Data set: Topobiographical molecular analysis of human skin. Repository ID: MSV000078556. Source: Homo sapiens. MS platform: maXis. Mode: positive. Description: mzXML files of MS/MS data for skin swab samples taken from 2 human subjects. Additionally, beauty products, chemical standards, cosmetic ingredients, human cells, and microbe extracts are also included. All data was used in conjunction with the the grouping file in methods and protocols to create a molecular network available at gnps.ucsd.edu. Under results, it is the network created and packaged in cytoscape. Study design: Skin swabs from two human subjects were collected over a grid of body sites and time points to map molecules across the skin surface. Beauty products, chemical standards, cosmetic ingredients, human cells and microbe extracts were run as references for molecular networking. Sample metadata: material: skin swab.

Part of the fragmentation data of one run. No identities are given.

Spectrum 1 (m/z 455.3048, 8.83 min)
Medium: 116.0821 / 133.0816 / 141.1104 / 141.1639 / 171.0630 / 176.0140 / 177.0881 / 193.0254 / 195.0220 / 200.0319 / 233.0530 / 282.1844 / 285.8380 / 296.2968 / 315.1634 / 407.3307 / 413.1825 / 416.4275 / 435.3354 / 437.3676 / 453.2934
Large: 175.0122

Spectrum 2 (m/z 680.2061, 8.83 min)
Small: 243.0971 / 339.1129
Medium: 338.1070 / 367.1393
Large: 337.1022 / 365.1329 / 366.1360

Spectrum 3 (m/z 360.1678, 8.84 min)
Small: 106.0370 / 107.9638 / 124.0411 / 134.9597 / 149.0303 / 158.9604 / 218.0804 / 221.1223 / 226.9474 / 291.1110 / 296.9097 / 309.1994
Medium: 164.0768
Large: 105.0313 / 163.0739

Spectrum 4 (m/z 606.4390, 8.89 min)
Medium: 231.1933 / 261.1987 / 262.0219 / 267.1496 / 268.1201 / 270.2203 / 327.7718 / 336.7629 / 521.2066 / 522.2126
Large: 117.0919 / 173.1505 / 261.1023 / 299.2336 / 337.1015 / 365.1319 / 366.1376 / 597.9531 / 598.4576 / 599.4589 / 600.4344 / 601.4321

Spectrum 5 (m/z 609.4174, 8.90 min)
Medium: 115.1067 / 173.1529 / 174.1566 / 231.1909 / 267.1537 / 289.2358 / 291.2096 / 298.7353 / 337.1022 / 366.1343 / 521.2169 / 598.9572 / 600.4230 / 601.4450 / 604.5385 / 607.4177
Large: 597.9516 / 598.4565 / 600.9292 / 606.4672 / 606.9661 / 607.4681

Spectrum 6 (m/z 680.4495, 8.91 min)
Small: 215.1398 / 273.1933 / 294.9980 / 327.0727 / 336.9892 / 339.1082 / 356.2162 / 384.1370 / 440.2047 / 496.2632
Medium: 338.1057 / 366.1373 / 367.1406 / 383.1351 / 439.2014 / 495.2626 / 664.4519
Large: 337.1026 / 365.1335 / 663.4518

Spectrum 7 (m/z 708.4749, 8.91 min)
Small: 115.1074 / 174.1557 / 235.9455 / 251.0461 / 327.7575 / 383.1403 / 440.2039 / 441.2141 / 454.8782 / 495.2576 / 592.4858 / 664.4519 / 691.7876
Medium: 367.1398 / 439.2034 / 663.4447
Large: 365.1337 / 366.1360

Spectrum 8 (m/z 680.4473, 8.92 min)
Small: 173.1548 / 243.1767 / 367.1382 / 384.1434 / 440.1995 / 441.2056 / 496.2748 / 607.3882 / 608.3947 / 665.4579 / 666.4579
Medium: 327.0766 / 338.1057 / 383.1379 / 439.2006 / 663.4521 / 664.4575
Large: 337.1025 / 365.1334 / 366.1357

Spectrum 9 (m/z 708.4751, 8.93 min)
Small: 251.0460 / 352.4064 / 367.1371 / 384.1446
Medium: 327.0764 / 366.1366 / 383.1377 / 439.2009 / 495.2629 / 663.4532 / 664.4488
Large: 365.1349

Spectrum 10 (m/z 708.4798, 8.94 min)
Small: 251.0408 / 337.0962 / 384.1402 / 440.2102 / 495.2607 / 496.2583 / 607.3833 / 665.4490 / 706.4684
Medium: 327.0756 / 367.1396 / 383.1394 / 439.1992 / 663.4479 / 664.4553
Large: 365.1335 / 366.1371

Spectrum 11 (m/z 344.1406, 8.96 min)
Small: 255.1643 / 288.9240 / 327.0704
Medium: 106.0340 / 164.0785 / 204.1415 / 269.1108
Large: 105.0316 / 163.0731

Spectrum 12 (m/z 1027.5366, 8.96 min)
Medium: 143.1053 / 163.0691 / 283.8369 / 283.8905 / 320.1215 / 337.0988 / 367.1317 / 495.2700 / 496.2670 / 685.4323 / 686.4384 / 1009.7944
Large: 365.1332 / 366.1397

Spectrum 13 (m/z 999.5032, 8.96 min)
Medium: 115.1117 / 234.1015 / 240.0555 / 297.0573 / 336.0702 / 338.1070 / 339.1108 / 378.1501 / 468.9875 / 480.3796 / 497.2716 / 685.4327 / 686.4391 / 854.5396 / 864.0947
Large: 337.1023

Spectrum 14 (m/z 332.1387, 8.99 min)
Small: 106.0324 / 108.9445 / 111.0484 / 115.0733 / 133.0839 / 136.0800 / 151.0932 / 249.2129 / 275.1949 / 330.3108
Medium: 105.0325 / 150.0623
Large: 149.0585

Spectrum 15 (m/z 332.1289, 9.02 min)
Small: 151.0956 / 162.9015 / 206.8946
Medium: 106.0343 / 150.0589 / 165.9224 / 204.8891 / 209.1484 / 227.2081 / 247.8776 / 251.1279 / 268.1527
Large: 105.0309 / 149.0581

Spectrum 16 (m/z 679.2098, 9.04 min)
Small: 307.1058 / 367.1353 / 383.1382 / 439.2000 / 495.2633 / 607.3881 / 664.4464 / 677.6194
Medium: 338.1044 / 366.1352 / 663.4514
Large: 337.1024 / 365.1332

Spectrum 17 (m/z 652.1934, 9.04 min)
Small: 170.9590 / 175.1278 / 231.1933 / 274.1799 / 291.2027 / 307.1717 / 308.0957 / 315.1818 / 337.8839 / 340.1230 / 355.3048 / 365.1444 / 395.3723 / 413.8876 / 414.9076 / 573.4358 / 639.5075
Medium: 338.1057 / 339.1036
Large: 337.1029

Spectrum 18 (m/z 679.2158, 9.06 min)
Small: 117.0889 / 173.1548 / 176.1422 / 226.9542 / 383.1406 / 384.1414 / 439.1971 / 495.2605 / 664.4410
Medium: 338.1074 / 367.1390 / 663.4456
Large: 337.1013 / 365.1330 / 366.1374

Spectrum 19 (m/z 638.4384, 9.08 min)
Medium: 115.1105 / 116.1142 / 117.0695 / 157.1199 / 175.1280 / 175.1567 / 211.0937 / 241.1902 / 241.2118 / 301.7252 / 328.7731 / 330.7588 / 337.1061 / 365.1362 / 415.3611 / 628.4705
Large: 117.0910 / 626.9677 / 627.4649 / 635.4861 / 635.9896 / 636.4988

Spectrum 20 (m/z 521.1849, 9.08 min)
Large: 105.0311 / 107.9671 / 129.9783 / 161.0997 / 208.9185 / 233.0166 / 269.8776 / 269.9560 / 299.8047 / 329.2960 / 336.9890 / 337.1004 / 345.9161 / 347.1893 / 365.1380 / 383.2587 / 495.8062 / 519.4139

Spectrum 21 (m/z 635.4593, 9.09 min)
Large: 115.1120 / 117.0921 / 173.1511 / 175.1386 / 232.1918 / 233.1698 / 270.2158 / 291.1686 / 337.0995 / 365.1396 / 366.1453 / 421.2734 / 445.8277 / 580.2904 / 611.4796 / 626.6410 / 626.9724 / 627.4668 / 629.4346 / 629.9520 / 630.9524 / 633.4413

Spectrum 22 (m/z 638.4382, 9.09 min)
Medium: 115.0724 / 115.1100 / 116.1141 / 117.0884 / 173.1505 / 231.1892 / 298.7418 / 337.0948 / 365.1274 / 429.2848 / 437.3425 / 481.8618 / 494.8843 / 599.4403 / 626.9730 / 627.4704 / 629.4507 / 629.9490 / 636.5553
Large: 635.4871 / 635.9883 / 636.4847

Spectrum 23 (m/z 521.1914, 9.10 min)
Large: 131.0344 / 135.0012 / 162.0524 / 177.0933 / 178.0895 / 246.1214 / 269.2606 / 298.3605 / 322.1876 / 366.1295 / 381.2101 / 383.2547 / 451.4622 / 454.2885 / 477.3052 / 479.3164 / 481.2858 / 507.3816 / 519.3752

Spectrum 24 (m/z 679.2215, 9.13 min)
Small: 243.1736 / 283.2577 / 367.1425 / 664.4459 / 676.6028
Medium: 338.1082 / 366.1363
Large: 337.1016 / 365.1335

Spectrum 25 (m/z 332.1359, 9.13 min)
Medium: 116.0800 / 150.0616 / 162.9016 / 181.1539 / 184.8817 / 268.1528 / 310.8835
Large: 105.0325 / 149.0579

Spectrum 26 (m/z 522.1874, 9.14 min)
Large: 105.0333 / 162.9887 / 172.0918 / 216.9223 / 217.1918 / 282.9514 / 283.1681 / 286.2469 / 308.8606 / 339.1936 / 365.1345 / 366.1685 / 383.2570 / 475.2774 / 478.3250 / 485.3863 / 509.4622 / 519.3192 / 520.4434

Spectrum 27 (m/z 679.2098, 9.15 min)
Small: 184.8845 / 214.1524 / 269.7137 / 270.7081 / 283.2584 / 365.1976 / 367.7950 / 383.1364 / 398.9821 / 663.4485
Medium: 338.1065 / 366.1360 / 367.1400
Large: 337.1044 / 365.1338

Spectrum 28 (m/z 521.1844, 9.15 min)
Large: 105.0353 / 123.9366 / 189.0957 / 192.9398 / 226.9506 / 269.8648 / 273.8049 / 289.1336 / 292.2590 / 301.9017 / 313.1452 / 321.1825 / 322.1666 / 323.1595 / 329.2531 / 338.1253 / 365.1320 / 397.3199 / 477.3057 / 478.2990 / 503.3374 / 519.4099

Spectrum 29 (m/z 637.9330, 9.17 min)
Medium: 116.1143 / 117.0902 / 175.1325 / 214.1525 / 231.1919 / 250.1983 / 269.7227 / 328.2618 / 337.0957 / 366.1459 / 388.2848 / 551.8550 / 623.5104 / 626.9697 / 627.4774 / 627.9705 / 629.9603 / 634.9863 / 636.1138
Large: 173.1546 / 635.4860 / 635.9879

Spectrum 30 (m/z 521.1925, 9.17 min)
Large: 135.0060 / 216.9078 / 217.0747 / 236.9881 / 257.1596 / 317.2043 / 383.0879 / 411.1985 / 446.2903 / 477.3164 / 480.3841 / 507.5526 / 518.3141 / 518.4680 / 519.3904

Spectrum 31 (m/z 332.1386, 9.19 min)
Small: 106.0340 / 151.0588
Medium: 107.9816 / 150.0612 / 209.1198 / 265.8818 / 291.8851
Large: 105.0316 / 149.0570

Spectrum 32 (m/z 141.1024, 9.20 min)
Medium: 98.0683 / 116.9706 / 122.0409
Large: 112.0856

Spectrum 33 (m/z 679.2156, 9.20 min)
Small: 185.1305 / 261.2083 / 367.1364 / 664.4553 / 676.5937 / 677.4453
Medium: 338.1031 / 366.1358
Large: 337.1018 / 365.1340

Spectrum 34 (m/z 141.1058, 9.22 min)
Medium: 98.0701 / 113.0921 / 116.9127
Large: 112.0847

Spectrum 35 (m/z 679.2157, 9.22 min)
Small: 283.2554 / 356.7870 / 367.1349 / 383.1413 / 663.4487
Medium: 338.1034 / 366.1371
Large: 337.1034 / 365.1339

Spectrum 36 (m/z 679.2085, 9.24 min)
Small: 367.1418 / 439.1972 / 677.4509
Medium: 338.1054 / 339.1089
Large: 337.1030 / 365.1334 / 366.1367

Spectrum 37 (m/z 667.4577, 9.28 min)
Medium: 106.0360 / 115.1103 / 173.1526 / 233.1776 / 241.1841 / 260.9320 / 270.1489 / 331.2147 / 353.0752 / 362.2641 / 365.1288 / 449.3444 / 479.3602 / 486.3327 / 664.1246 / 665.8851
Large: 655.9915 / 656.4973 / 658.4597 / 664.5077 / 665.0072 / 665.5034

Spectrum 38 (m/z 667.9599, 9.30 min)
Medium: 115.1115 / 155.1772 / 231.1964 / 243.1737 / 278.7286 / 289.2384 / 299.2406 / 330.2422 / 337.0995 / 365.1380 / 387.2706 / 445.3582 / 483.3560 / 656.5054 / 656.9979
Large: 173.1517 / 655.9937 / 658.4726 / 664.5091 / 665.0104 / 665.5146 / 666.0055

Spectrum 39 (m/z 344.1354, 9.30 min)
Medium: 106.0388 / 107.9630 / 134.9990 / 139.1093 / 165.0824 / 234.0924 / 253.1422 / 291.2028 / 303.1534 / 309.2001 / 311.2236 / 325.2034
Large: 105.0319 / 163.0737 / 164.0758

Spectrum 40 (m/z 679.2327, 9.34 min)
Small: 243.0921 / 339.1071 / 367.1391
Medium: 338.1061
Large: 337.1034 / 365.1336 / 366.1374

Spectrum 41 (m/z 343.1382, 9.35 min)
Small: 107.0375 / 123.9405 / 149.0595 / 165.0835 / 188.1399 / 190.8933 / 191.1379 / 211.1459 / 223.1122 / 340.3553 / 341.1952
Medium: 106.0350 / 107.9659 / 163.0437 / 164.0768 / 175.9497 / 327.0765 / 341.2639
Large: 105.0318 / 163.0740

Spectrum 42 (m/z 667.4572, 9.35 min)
Medium: 115.1108 / 116.1121 / 173.1516 / 175.1289 / 214.1590 / 231.1912 / 232.1932 / 233.1702 / 272.6958 / 325.2028 / 327.7539 / 487.3170 / 498.9133 / 655.0089 / 655.9939 / 656.4800 / 656.9975 / 658.4772 / 658.9881
Large: 664.5077 / 665.0099 / 665.5093

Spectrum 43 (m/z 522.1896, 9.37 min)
Large: 136.9999 / 145.0645 / 177.0895 / 178.0942 / 241.1903 / 261.8352 / 285.8198 / 317.8700 / 338.1068 / 345.1254 / 353.0561 / 362.8509 / 366.1351 / 395.8836 / 399.1813 / 457.8128 / 479.3776 / 503.3210 / 512.3831 / 514.9605 / 520.2935

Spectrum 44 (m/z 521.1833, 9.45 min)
Large: 158.9596 / 177.0934 / 190.9044 / 197.2217 / 221.1329 / 242.9350 / 265.9630 / 268.9543 / 282.8831 / 290.8467 / 309.2835 / 321.1735 / 329.9063 / 337.1061 / 347.8160 / 354.7805 / 365.1349 / 367.1470 / 477.3040 / 519.4020

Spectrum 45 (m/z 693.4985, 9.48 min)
Large: 97.0998 / 170.1153 / 173.1491 / 174.1478 / 175.1305 / 184.8898 / 243.9431 / 261.1955 / 289.2327 / 359.2508 / 379.1404 / 381.1099 / 381.2687 / 386.2970 / 461.2395 / 559.4092 / 607.7445 / 674.6800 / 687.4906 / 690.5122 / 690.8414 / 691.8851

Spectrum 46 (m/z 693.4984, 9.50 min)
Medium: 272.1983 / 351.8542 / 380.1436 / 691.1777
Large: 115.1086 / 117.0885 / 173.1514 / 232.1949 / 233.1761 / 337.1032 / 365.1349 / 379.9167 / 382.1231 / 385.7929 / 445.3034 / 521.2009 / 667.1149 / 685.0632 / 685.5099 / 688.5438 / 690.4996

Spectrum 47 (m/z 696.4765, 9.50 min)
Medium: 115.1097 / 117.0867 / 173.1526 / 175.1251 / 176.1343 / 272.2016 / 284.0914 / 289.2397 / 298.7296 / 336.7592 / 337.1000 / 365.1364 / 447.2312 / 588.4611 / 685.0225 / 685.5077 / 692.8754 / 693.8177 / 694.1975
Large: 693.5305 / 694.0302 / 694.5269

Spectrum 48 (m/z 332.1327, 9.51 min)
Small: 107.9630 / 121.0873 / 130.0033 / 130.0736 / 137.1023 / 249.9195 / 297.1839
Medium: 95.9026 / 106.0331 / 150.0581 / 165.1268 / 295.1891
Large: 105.0322 / 149.0577

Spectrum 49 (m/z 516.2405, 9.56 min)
Medium: 105.0312 / 107.9630 / 123.0400 / 178.0905 / 226.9453 / 242.9255 / 262.9494 / 280.8934 / 289.1400 / 297.2284 / 307.1541 / 321.1735 / 365.1366 / 378.1920 / 378.2028 / 379.9070 / 381.1015 / 477.3064
Large: 177.0890 / 377.1942

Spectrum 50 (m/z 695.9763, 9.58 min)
Small: 108.0850 / 177.1649 / 201.0710 / 214.1407 / 231.1884 / 327.7827 / 381.1107 / 414.8348 / 427.3020 / 688.5441 / 694.3995
Medium: 107.9645 / 117.0882 / 173.1511 / 269.7253 / 337.1057 / 685.5176 / 687.4837 / 687.9846
Large: 685.0164 / 693.5297 / 694.0311

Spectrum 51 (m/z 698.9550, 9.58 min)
Small: 105.0333 / 163.0740 / 173.1519 / 174.1164 / 233.1729 / 243.1691 / 309.2806 / 310.8904 / 359.2244 / 377.1909 / 423.8158 / 430.2883 / 687.9914 / 694.9916 / 696.6174
Medium: 337.1013 / 365.1339 / 382.1147 / 505.3197
Large: 696.0077 / 696.5092 / 697.0100

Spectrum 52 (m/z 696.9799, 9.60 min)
Medium: 115.1101 / 117.0886 / 173.1509 / 175.1280 / 177.1032 / 197.1213 / 233.1651 / 243.9309 / 257.2362 / 307.7403 / 337.1044 / 365.1284 / 371.2348 / 381.1032 / 384.9270 / 679.4971 / 685.5244 / 689.9905 / 695.0366
Large: 693.5314 / 694.0316 / 694.5346

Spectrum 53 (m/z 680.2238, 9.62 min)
Small: 214.1611 / 226.9655 / 231.1943 / 339.1063 / 367.1429
Medium: 338.1060 / 366.1372
Large: 337.1026 / 365.1324

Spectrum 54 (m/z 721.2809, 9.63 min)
Large: 116.1143 / 173.1494 / 174.1584 / 233.1747 / 281.1236 / 283.2558 / 312.2240 / 323.2631 / 340.3737 / 345.1293 / 365.1358 / 366.1534 / 379.1540 / 381.1088 / 382.1129 / 383.1017 / 599.2783 / 675.8427 / 716.3493 / 717.3678 / 717.6429 / 718.3847

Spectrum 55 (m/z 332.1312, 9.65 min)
Small: 95.0828 / 106.0348 / 151.0639 / 158.9621 / 173.0974 / 184.8854 / 216.0799 / 229.0430 / 247.8715 / 285.8469 / 295.1891 / 315.1220
Medium: 105.0310 / 150.0623 / 196.1399 / 288.9917
Large: 149.0583

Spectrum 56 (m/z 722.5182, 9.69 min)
Large: 173.1540 / 174.1216 / 175.1384 / 195.1248 / 243.1706 / 250.1429 / 270.2144 / 283.2603 / 365.1325 / 382.1076 / 411.3557 / 545.2380 / 561.3484 / 599.2714 / 714.2436 / 716.0566 / 718.8684 / 719.9296 / 720.1697 / 720.5470 / 720.6204 / 720.8635

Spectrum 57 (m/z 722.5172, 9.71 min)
Large: 102.0654 / 117.0885 / 129.9852 / 173.1519 / 283.2624 / 285.8669 / 289.2282 / 300.1561 / 306.3012 / 337.1006 / 365.1340 / 369.7802 / 381.1061 / 386.3048 / 387.2589 / 430.0228 / 599.2822 / 714.5269 / 718.9482 / 719.5920 / 720.5306 / 720.6329

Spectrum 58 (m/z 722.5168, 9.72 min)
Large: 173.1522 / 233.1708 / 289.2383 / 328.7480 / 337.1060 / 365.1305 / 378.8966 / 381.1062 / 383.0994 / 383.8975 / 385.8028 / 468.8368 / 543.3871 / 582.8207 / 714.0273 / 714.1786 / 714.5430 / 715.6628 / 716.5160 / 719.8752 / 720.2195 / 720.5471

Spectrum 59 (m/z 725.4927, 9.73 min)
Medium: 116.1143 / 117.0882 / 173.1516 / 175.1357 / 218.9416 / 231.1994 / 311.2095 / 327.7575 / 356.7642 / 381.1018 / 382.1310 / 679.4437 / 714.5281 / 721.2991 / 721.5360 / 721.8636 / 723.3176
Large: 337.1001 / 722.3245 / 722.5512 / 723.0519 / 723.5518

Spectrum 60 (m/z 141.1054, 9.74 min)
Medium: 98.0708 / 98.9561 / 113.0863 / 116.9707
Large: 112.0851
